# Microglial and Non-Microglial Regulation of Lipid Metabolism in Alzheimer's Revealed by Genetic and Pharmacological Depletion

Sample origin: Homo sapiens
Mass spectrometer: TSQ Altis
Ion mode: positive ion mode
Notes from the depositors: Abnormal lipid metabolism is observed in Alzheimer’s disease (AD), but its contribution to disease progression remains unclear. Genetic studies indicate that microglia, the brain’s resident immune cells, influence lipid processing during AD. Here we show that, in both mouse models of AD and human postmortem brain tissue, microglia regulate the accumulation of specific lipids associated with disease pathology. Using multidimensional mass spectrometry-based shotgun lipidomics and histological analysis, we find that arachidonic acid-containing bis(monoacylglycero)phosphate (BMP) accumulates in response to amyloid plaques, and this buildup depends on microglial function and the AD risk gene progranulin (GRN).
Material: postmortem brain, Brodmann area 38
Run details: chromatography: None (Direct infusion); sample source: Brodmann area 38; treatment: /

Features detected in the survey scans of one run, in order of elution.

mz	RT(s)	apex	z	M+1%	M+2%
686.6	4	8.4e4	-	-	-
724.0	5	7.9e4	-	-	-
590.0	6	3.7e5	-	-	-
609.7	6	1.1e5	-	-	-
753.7	7	8.9e4	-	-	-
704.0	7	8.8e4	-	-	-
713.8	7	8.1e4	-	-	-
664.3	8	1.2e5	-	-	-
743.8	8	9.6e4	-	-	-
563.9	9	1.7e5	-	-	-
488.5	9	1.0e5	-	-	-
577.5	10	1.9e6	-	-	-
645.0	10	8.0e4	-	-	-
507.4	11	2.0e5	-	-	-
659.7	11	1.0e5	-	-	-
693.6	12	1.2e5	-	-	-
728.7	12	7.3e4	-	-	-
756.9	13	5.9e4	-	-	-
640.7	13	3.2e5	-	-	-
741.6	13	6.8e4	-	-	-
575.6	14	1.0e6	-	-	-
703.0	14	8.7e4	-	-	-
794.8	14	6.8e4	-	-	-
638.2	16	2.0e5	-	-	-
